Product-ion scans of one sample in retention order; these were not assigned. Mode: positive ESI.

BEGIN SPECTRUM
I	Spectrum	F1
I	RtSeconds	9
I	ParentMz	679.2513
115.031:4
283.025:4
337.105:38
338.109:33
365.134:100
366.096:4
366.137:22
399.075:4
501.575:7
504.453:5
516.876:4
522.747:5
531.255:4
536.348:7
566.793:6
588.111:4
601.432:6
604.986:4
607.729:4
621.852:4
622.030:4
626.904:5
640.324:5
END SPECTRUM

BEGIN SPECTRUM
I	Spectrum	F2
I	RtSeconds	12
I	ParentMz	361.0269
186.921:14
200.975:14
204.933:11
214.920:17
216.950:14
218.980:15
232.928:63
234.962:53
236.962:14
238.958:13
241.014:10
250.941:100
257.972:12
268.951:21
274.291:11
274.944:9
287.918:10
294.899:10
314.955:9
328.893:10
328.925:11
330.929:21
331.023:21
333.255:12
334.935:11
335.405:12
335.875:9
348.941:18
END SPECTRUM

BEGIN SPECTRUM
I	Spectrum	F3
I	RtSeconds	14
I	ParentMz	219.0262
100.030:5
101.005:5
105.028:5
118.115:6
120.068:5
125.980:5
143.018:12
147.011:11
150.088:4
155.024:5
156.105:5
159.023:5
161.024:9
161.042:9
170.063:5
173.022:5
175.119:5
176.054:6
177.021:17
177.073:5
182.996:7
185.040:8
191.036:43
195.014:9
200.046:21
202.057:5
209.050:12
219.026:100
END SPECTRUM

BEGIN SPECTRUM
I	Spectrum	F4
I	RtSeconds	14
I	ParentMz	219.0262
104.104:3
122.010:3
129.001:6
130.003:5
133.050:3
143.018:3
146.025:3
147.013:6
150.108:4
155.184:3
158.996:5
161.026:4
170.036:5
170.995:3
171.109:3
173.024:3
174.041:3
176.007:4
177.010:4
178.008:4
191.039:8
195.019:4
199.038:5
200.043:23
201.040:4
209.049:20
215.042:4
219.027:100
END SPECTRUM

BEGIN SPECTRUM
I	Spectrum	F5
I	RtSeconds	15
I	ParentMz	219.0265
86.093:7
105.028:9
113.007:8
114.060:9
117.019:9
118.087:8
126.053:11
134.021:9
138.049:7
147.008:15
152.022:7
154.077:7
155.029:8
156.031:10
159.051:9
160.023:10
171.038:9
176.055:8
182.036:7
189.135:8
191.037:10
191.220:9
200.046:21
201.125:12
204.049:8
205.994:8
209.048:20
219.027:100
END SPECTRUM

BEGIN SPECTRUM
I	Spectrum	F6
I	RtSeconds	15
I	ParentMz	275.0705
83.048:7
85.023:11
113.067:9
123.020:7
127.033:10
130.045:11
145.046:7
146.022:9
154.017:7
155.024:8
161.026:27
170.030:9
176.033:13
184.031:9
184.054:14
185.041:76
186.037:8
189.013:12
191.037:14
194.045:21
199.037:18
200.043:100
201.047:22
202.042:8
203.100:8
209.049:27
219.014:9
275.073:16
END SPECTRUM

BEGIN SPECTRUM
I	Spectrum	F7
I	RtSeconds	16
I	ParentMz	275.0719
86.031:9
98.029:13
128.061:8
145.015:10
145.050:11
155.027:14
156.030:12
161.028:12
162.039:9
165.036:9
173.032:12
174.967:8
176.039:12
182.032:22
184.025:14
185.036:47
186.052:15
191.039:22
192.055:13
194.043:11
200.043:100
200.984:11
201.044:20
205.091:8
214.039:14
241.120:8
273.047:8
275.068:23
END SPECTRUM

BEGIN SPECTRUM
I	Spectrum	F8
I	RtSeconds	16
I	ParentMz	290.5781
97.025:4
104.038:2
125.018:2
127.037:6
130.047:4
155.030:4
159.053:3
160.059:7
161.023:3
169.041:4
170.993:4
173.032:4
182.996:5
189.009:5
190.052:3
191.038:24
192.047:3
198.988:2
200.009:2
200.044:100
201.048:13
202.036:6
209.049:9
215.048:2
219.019:5
221.004:2
221.058:4
245.065:3
END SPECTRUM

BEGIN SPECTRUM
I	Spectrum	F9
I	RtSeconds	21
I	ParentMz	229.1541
89.055:2
95.047:2
105.071:2
123.046:2
124.074:2
126.042:3
126.085:2
130.048:11
134.960:2
140.065:3
144.053:2
149.061:2
154.133:2
168.098:2
172.092:3
174.985:2
177.007:3
183.061:3
183.084:2
184.060:2
186.980:2
188.107:2
190.957:2
192.066:2
204.972:3
210.093:2
210.146:2
229.154:100
END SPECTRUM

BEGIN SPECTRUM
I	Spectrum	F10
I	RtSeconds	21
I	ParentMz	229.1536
84.028:3
87.041:3
93.068:3
105.031:5
118.082:3
124.062:3
130.048:12
132.990:2
137.056:3
141.087:3
142.084:2
149.039:2
149.062:5
155.055:3
156.041:3
163.025:4
166.052:3
180.910:2
181.943:3
181.990:4
185.062:3
187.976:3
194.075:3
204.964:2
211.058:5
211.104:4
213.070:4
229.153:100
END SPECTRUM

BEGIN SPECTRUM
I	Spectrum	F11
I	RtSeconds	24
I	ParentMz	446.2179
86.094:31
113.097:6
132.100:100
133.103:7
134.041:10
149.059:16
152.053:10
153.044:5
198.060:6
198.871:5
207.034:5
210.992:5
219.040:9
221.078:9
225.067:5
254.966:7
259.203:6
261.113:8
262.101:5
284.080:7
295.153:5
296.090:5
313.082:5
338.111:5
344.982:5
368.003:5
404.100:5
426.066:7
END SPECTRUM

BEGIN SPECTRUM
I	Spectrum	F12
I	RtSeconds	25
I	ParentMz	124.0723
84.954:2
97.027:4
113.959:3
124.073:100
END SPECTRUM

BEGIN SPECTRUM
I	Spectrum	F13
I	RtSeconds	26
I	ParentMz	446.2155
86.092:14
87.093:8
118.920:7
132.097:100
133.105:7
142.940:8
143.003:9
151.056:8
168.072:9
196.926:7
232.970:8
233.076:10
239.086:8
251.019:8
257.053:7
259.096:7
277.053:8
316.985:9
319.107:10
329.031:7
329.775:10
337.088:9
338.107:6
341.042:11
344.993:9
349.119:7
363.007:6
401.266:8
END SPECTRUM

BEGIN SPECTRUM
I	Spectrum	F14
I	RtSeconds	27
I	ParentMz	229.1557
103.032:3
125.052:3
126.054:4
133.050:2
142.063:2
142.085:12
143.035:2
149.057:8
150.065:3
152.117:3
166.051:5
170.038:4
170.081:2
177.066:2
180.049:3
183.928:3
184.061:9
185.106:2
187.026:2
188.057:2
197.042:3
198.049:2
199.943:2
210.087:2
210.156:2
212.131:2
213.056:3
229.154:100
END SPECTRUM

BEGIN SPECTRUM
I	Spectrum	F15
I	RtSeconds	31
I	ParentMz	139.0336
81.028:6
84.040:5
95.083:5
109.013:7
112.012:6
114.022:6
121.036:12
139.034:100
END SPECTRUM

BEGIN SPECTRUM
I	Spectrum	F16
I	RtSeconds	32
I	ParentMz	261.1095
95.047:6
113.017:6
130.045:5
132.063:6
137.035:7
141.063:6
155.033:7
167.024:5
170.059:5
172.099:4
173.018:5
176.045:5
181.959:5
184.135:7
187.138:4
188.034:6
198.049:8
216.998:7
227.056:6
230.998:5
240.998:4
243.132:6
244.097:13
245.095:9
246.132:4
253.069:6
254.052:5
261.113:100
END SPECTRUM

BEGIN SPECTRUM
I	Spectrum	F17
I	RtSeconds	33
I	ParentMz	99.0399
83.078:12
90.944:5
99.040:100
END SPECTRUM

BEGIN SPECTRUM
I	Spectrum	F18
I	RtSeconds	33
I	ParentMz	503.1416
113.064:4
157.047:4
169.046:4
199.090:6
223.016:5
225.051:6
260.056:13
273.096:4
287.070:6
310.007:4
316.003:5
325.092:5
330.094:3
336.067:4
338.110:4
341.082:16
345.011:5
357.040:4
368.920:4
390.897:6
393.003:3
401.076:4
413.105:5
425.983:5
471.941:4
483.017:4
501.093:4
503.136:100
END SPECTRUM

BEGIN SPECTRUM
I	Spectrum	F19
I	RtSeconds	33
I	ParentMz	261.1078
81.030:7
85.052:7
134.033:6
134.995:5
145.051:5
148.015:5
155.040:9
157.080:7
165.055:6
180.044:7
183.980:5
191.028:9
191.148:6
212.003:4
215.090:7
219.022:15
227.088:4
231.018:4
233.044:10
236.190:4
237.022:6
242.043:5
242.072:6
244.105:6
244.985:5
249.046:7
258.091:7
261.107:100
END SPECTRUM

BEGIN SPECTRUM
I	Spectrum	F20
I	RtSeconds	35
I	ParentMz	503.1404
189.072:9
233.084:7
243.067:8
251.085:6
271.026:8
293.027:7
295.116:8
307.060:7
309.946:7
327.051:7
333.021:9
333.920:8
340.074:6
340.092:9
341.082:46
341.125:8
344.967:7
350.030:7
358.095:7
362.017:11
365.133:8
387.051:8
406.961:8
422.095:10
456.793:8
457.040:7
484.062:6
503.139:100
END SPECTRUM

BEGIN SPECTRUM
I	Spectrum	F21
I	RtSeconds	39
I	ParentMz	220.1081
95.053:10
105.029:15
109.085:4
127.034:4
132.080:6
132.105:8
141.050:5
154.072:7
161.099:4
176.038:6
176.118:100
177.118:20
192.051:5
195.954:8
196.930:7
196.985:3
198.888:4
198.942:5
204.053:7
205.101:3
209.066:5
213.968:9
215.027:7
216.979:4
218.063:4
218.111:6
220.110:13
END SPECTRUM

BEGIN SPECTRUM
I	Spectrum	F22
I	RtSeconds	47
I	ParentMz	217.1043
105.029:13
152.109:4
153.953:5
155.070:6
157.049:6
160.996:10
166.986:7
195.021:7
197.011:11
205.035:15
207.054:7
208.992:7
215.020:6
217.104:100
END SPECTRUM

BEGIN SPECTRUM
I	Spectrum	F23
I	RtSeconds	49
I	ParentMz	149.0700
105.030:100
132.004:10
132.095:14
END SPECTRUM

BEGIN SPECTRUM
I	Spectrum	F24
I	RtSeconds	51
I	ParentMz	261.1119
90.946:10
160.952:5
169.120:5
172.939:12
180.982:6
186.985:6
189.977:6
209.063:8
227.165:6
261.110:100
END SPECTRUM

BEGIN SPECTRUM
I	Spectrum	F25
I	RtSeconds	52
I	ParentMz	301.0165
88.035:4
157.048:6
157.082:19
158.055:3
158.085:7
166.049:3
168.072:3
169.046:2
170.077:2
174.974:3
178.074:3
181.041:2
185.081:13
186.088:9
187.087:5
203.025:3
204.031:9
221.058:100
221.179:3
222.059:7
223.059:17
243.276:4
270.702:3
284.119:3
285.152:4
286.074:3
299.137:3
301.013:15
END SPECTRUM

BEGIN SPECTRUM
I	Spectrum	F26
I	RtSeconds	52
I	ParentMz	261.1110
133.026:6
160.986:7
164.919:6
167.068:5
173.046:9
192.006:8
213.971:6
219.064:6
223.052:6
228.938:12
234.001:6
234.993:5
243.167:11
245.064:6
261.110:100
END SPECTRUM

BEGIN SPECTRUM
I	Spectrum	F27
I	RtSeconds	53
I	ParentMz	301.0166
107.052:3
109.092:4
121.062:4
146.077:5
155.067:3
157.084:24
159.081:3
184.072:4
185.080:3
186.089:19
187.091:4
195.030:4
197.083:3
199.061:3
204.022:3
206.167:4
214.023:3
219.062:3
221.057:100
222.064:21
223.058:25
223.094:4
235.162:4
273.067:3
283.027:3
283.174:3
285.017:3
299.063:3
END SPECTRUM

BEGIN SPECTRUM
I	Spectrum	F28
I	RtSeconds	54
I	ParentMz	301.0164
114.099:3
123.035:3
123.112:4
151.042:3
152.057:3
157.086:6
159.063:3
163.147:4
164.039:4
167.064:3
181.042:4
183.062:4
185.083:12
186.089:13
189.007:3
205.015:5
219.943:4
221.059:100
222.062:26
223.054:20
227.003:3
259.024:3
273.979:4
279.075:3
283.077:3
284.153:4
284.884:4
301.012:28
END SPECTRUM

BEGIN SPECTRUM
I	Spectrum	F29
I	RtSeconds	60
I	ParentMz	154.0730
85.060:7
105.037:12
111.031:5
113.961:7
114.039:86
125.050:8
134.034:9
134.054:8
134.941:9
139.033:10
139.066:12
143.060:11
147.978:6
154.073:100
END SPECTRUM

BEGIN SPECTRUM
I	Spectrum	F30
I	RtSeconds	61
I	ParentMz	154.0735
96.029:12
111.078:7
114.037:14
116.056:10
123.057:9
125.055:15
127.078:7
132.992:12
134.024:9
134.061:12
136.102:7
137.092:7
154.073:100
END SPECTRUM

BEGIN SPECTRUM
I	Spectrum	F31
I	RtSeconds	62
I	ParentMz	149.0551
91.047:3
105.032:12
119.026:4
126.042:5
126.999:4
128.129:2
131.121:3
132.003:2
132.966:2
149.058:100
END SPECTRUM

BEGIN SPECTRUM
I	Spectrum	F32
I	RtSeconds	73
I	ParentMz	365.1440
81.024:12
167.075:20
179.087:20
181.092:12
192.967:24
193.048:100
194.053:26
209.075:16
215.992:21
231.048:22
238.037:16
243.010:18
250.983:12
285.052:12
286.014:23
295.895:20
303.069:14
311.997:19
317.019:13
328.885:12
363.198:11
END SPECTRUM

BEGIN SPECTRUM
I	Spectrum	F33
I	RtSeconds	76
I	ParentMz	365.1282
89.055:17
136.043:19
157.067:12
171.033:13
181.054:14
181.081:12
193.044:100
195.061:16
195.126:15
201.874:17
220.102:15
229.003:11
233.082:33
243.103:13
246.992:11
247.055:12
252.092:16
255.996:12
265.022:12
285.065:12
293.173:11
303.124:11
307.004:20
307.936:14
309.024:16
337.168:11
349.134:12
END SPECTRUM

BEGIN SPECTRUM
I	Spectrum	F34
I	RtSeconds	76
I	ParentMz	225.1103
106.939:5
109.064:5
151.096:6
159.958:4
169.116:5
172.953:4
174.998:4
190.961:4
200.969:4
208.118:8
225.108:100
END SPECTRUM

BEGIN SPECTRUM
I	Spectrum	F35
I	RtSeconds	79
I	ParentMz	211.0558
85.099:5
105.030:24
107.083:6
110.031:6
116.000:8
116.984:7
125.056:5
130.005:7
135.041:5
149.058:100
150.049:6
151.012:5
151.038:10
163.032:8
166.053:10
167.074:10
169.020:9
177.054:13
179.911:7
181.084:6
183.019:7
190.817:4
195.066:15
198.066:10
END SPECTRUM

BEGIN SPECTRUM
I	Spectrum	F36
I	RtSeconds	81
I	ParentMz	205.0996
118.036:4
118.064:8
118.941:3
120.031:2
131.077:4
132.080:6
139.037:4
143.076:5
145.936:4
146.059:17
147.061:2
152.075:3
159.091:6
162.036:4
169.085:6
170.058:5
170.079:3
176.059:4
179.001:4
188.022:5
188.069:100
189.044:4
189.075:6
195.070:2
END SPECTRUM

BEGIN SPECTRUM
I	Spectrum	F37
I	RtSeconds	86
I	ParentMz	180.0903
98.974:5
105.951:8
112.073:9
149.001:11
152.060:6
157.971:13
162.080:15
165.080:8
168.090:11
171.085:100
176.984:11
180.092:91
END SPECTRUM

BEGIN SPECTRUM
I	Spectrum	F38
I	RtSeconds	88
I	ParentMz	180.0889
85.063:8
107.084:4
125.083:6
126.101:8
132.063:7
132.998:4
138.075:7
159.973:11
168.088:10
171.084:100
172.087:9
180.090:99
END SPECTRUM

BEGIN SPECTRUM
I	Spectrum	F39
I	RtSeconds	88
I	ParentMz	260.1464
124.989:6
125.061:6
130.047:7
132.105:9
143.102:20
149.962:7
153.954:7
155.973:6
171.085:41
172.983:10
176.926:8
177.034:5
178.999:5
179.047:7
180.089:100
181.052:7
199.062:6
200.129:11
201.059:7
201.104:10
207.024:6
214.019:6
217.045:6
235.089:7
242.136:7
243.027:19
END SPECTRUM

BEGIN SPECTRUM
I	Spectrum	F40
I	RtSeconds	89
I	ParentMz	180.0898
107.086:4
125.093:3
135.000:4
135.052:5
137.054:4
144.059:4
151.065:4
162.079:8
165.959:4
167.043:4
171.086:100
172.084:3
173.045:4
180.087:28
END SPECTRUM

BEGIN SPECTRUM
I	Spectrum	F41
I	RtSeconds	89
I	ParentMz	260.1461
86.096:5
97.099:7
98.982:6
125.094:4
130.048:4
143.108:17
144.106:5
147.114:5
159.023:4
162.078:5
171.083:30
172.090:6
180.091:100
183.097:6
198.058:7
198.109:6
199.067:6
203.970:4
215.055:5
215.136:5
216.072:5
217.099:6
218.918:7
237.042:4
243.018:6
244.118:4
253.038:4
254.945:5
END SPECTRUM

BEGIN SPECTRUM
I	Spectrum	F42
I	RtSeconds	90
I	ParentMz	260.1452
86.092:4
99.984:6
123.082:5
125.096:8
143.103:34
144.111:8
162.078:8
171.086:47
171.981:4
179.078:15
179.891:5
179.939:4
180.089:100
181.057:6
181.088:7
188.977:6
189.096:7
191.060:7
192.033:9
197.051:4
201.991:16
214.028:8
217.034:7
217.066:8
218.104:6
224.100:7
237.935:6
243.029:19
END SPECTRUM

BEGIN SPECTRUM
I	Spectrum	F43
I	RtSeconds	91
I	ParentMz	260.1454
82.036:7
118.938:4
125.095:17
127.090:5
130.996:5
132.101:7
143.106:34
149.955:7
151.067:7
162.070:8
171.086:54
172.087:6
173.043:7
173.854:6
179.070:7
180.090:100
181.095:7
182.976:5
188.980:4
193.985:4
199.062:6
205.019:5
217.075:22
224.002:4
232.088:4
236.876:4
242.130:4
243.047:7
END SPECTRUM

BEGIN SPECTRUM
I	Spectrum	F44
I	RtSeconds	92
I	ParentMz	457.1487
149.058:9
161.058:8
183.095:14
224.996:10
227.189:9
240.043:7
244.879:7
257.093:7
279.017:7
283.021:10
296.121:8
297.038:57
297.133:7
298.021:10
299.256:8
301.020:7
301.108:8
305.065:10
315.046:100
316.004:7
316.038:8
317.022:8
337.107:11
338.952:9
359.176:10
391.041:7
411.047:13
429.034:10
END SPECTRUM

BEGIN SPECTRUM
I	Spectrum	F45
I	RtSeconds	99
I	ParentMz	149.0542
105.029:16
121.029:2
130.049:2
130.968:2
132.000:6
136.035:2
140.041:3
149.058:100
END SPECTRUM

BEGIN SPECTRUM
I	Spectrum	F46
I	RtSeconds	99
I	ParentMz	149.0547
86.962:3
88.009:3
105.031:27
106.034:4
120.939:3
126.042:4
126.998:3
132.098:3
139.053:6
149.058:100
END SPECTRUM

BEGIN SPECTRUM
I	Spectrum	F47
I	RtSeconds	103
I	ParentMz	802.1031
181.046:7
181.083:100
183.101:52
184.102:17
208.065:8
289.911:6
317.061:7
337.115:7
434.012:7
439.030:6
464.481:9
486.884:10
507.880:6
517.017:11
534.004:8
550.079:7
567.866:6
587.869:10
592.872:9
602.838:6
640.808:7
644.018:27
644.086:6
644.482:6
657.047:8
691.889:6
702.825:6
733.028:12
END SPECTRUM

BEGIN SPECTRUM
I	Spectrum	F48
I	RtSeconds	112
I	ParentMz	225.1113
95.073:12
123.113:7
147.023:8
147.050:9
147.117:6
161.959:6
163.083:10
163.964:8
165.093:8
167.096:10
181.049:9
182.985:8
207.102:8
221.034:15
225.111:100
END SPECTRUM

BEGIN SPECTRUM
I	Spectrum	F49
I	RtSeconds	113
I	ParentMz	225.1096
105.030:5
109.061:7
123.042:4
136.044:5
136.935:4
146.072:4
151.072:8
155.081:6
165.045:9
203.005:10
203.062:5
207.052:6
207.089:12
207.121:12
209.110:6
210.989:4
225.109:100
END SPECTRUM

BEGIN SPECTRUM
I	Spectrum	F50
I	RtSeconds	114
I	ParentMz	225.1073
95.045:64
139.052:78
145.099:64
165.067:61
170.914:44
179.142:64
180.057:100
184.965:58
202.980:89
203.052:61
END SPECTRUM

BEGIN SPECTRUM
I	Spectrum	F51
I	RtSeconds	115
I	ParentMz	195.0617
89.057:6
109.099:9
118.909:8
123.037:6
133.086:7
135.031:7
137.048:6
141.980:6
150.126:11
153.026:6
154.938:7
159.097:7
163.034:8
172.957:7
183.058:7
190.958:9
190.980:7
195.065:100
END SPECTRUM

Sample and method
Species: Homo sapiens
Acquired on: maXis
Study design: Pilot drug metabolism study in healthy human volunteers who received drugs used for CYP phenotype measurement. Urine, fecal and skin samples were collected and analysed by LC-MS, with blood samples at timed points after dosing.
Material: skin
Clinical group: healthy
Data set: DrugMetabolism
